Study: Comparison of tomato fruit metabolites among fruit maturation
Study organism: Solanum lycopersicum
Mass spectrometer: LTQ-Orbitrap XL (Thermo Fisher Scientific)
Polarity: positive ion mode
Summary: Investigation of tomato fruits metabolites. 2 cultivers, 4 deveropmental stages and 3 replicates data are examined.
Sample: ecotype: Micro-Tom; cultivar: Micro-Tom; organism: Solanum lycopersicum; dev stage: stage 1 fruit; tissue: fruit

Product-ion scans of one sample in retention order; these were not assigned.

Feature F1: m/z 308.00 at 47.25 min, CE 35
(224.85,76),
(247.72,69),
(266.78,127),
(272.23,141),
(272.87,122),
(280.72,58),
(290.01,213),
(290.93,999)

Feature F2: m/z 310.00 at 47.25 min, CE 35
(218.86,128),
(265.73,445),
(272.30,111),
(281.70,232),
(291.88,999),
(292.84,410)

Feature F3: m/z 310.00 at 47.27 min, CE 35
(249.22,121),
(263.84,65),
(290.81,98),
(291.74,999),
(292.75,288)

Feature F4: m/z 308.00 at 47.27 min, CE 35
(178.90,58),
(266.80,52),
(272.77,79),
(273.83,21),
(287.10,48),
(289.82,124),
(290.79,999)

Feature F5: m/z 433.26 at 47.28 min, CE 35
(146.64,29),
(214.80,52),
(232.75,111),
(250.71,999),
(268.54,613),
(414.01,20),
(414.62,185)

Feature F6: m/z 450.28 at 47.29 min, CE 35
(432.55,999)

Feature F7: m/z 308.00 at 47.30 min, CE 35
(226.98,30),
(271.94,185),
(287.25,104),
(289.23,180),
(290.33,268),
(290.93,999)

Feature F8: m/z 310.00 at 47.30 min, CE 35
(164.92,88),
(219.90,136),
(291.27,416),
(291.99,737),
(292.76,999)

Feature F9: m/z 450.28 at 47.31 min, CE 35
(432.50,999)

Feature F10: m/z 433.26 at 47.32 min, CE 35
(146.59,22),
(214.75,60),
(232.74,127),
(250.67,999),
(268.08,75),
(268.70,477),
(414.57,260)

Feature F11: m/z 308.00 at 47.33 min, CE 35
(272.77,87),
(279.86,76),
(284.04,78),
(287.96,128),
(289.75,685),
(290.91,999),
(306.13,117)

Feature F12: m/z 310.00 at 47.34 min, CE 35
(151.19,421),
(183.14,357),
(249.84,190),
(253.00,170),
(267.71,999),
(282.89,258),
(292.83,585)
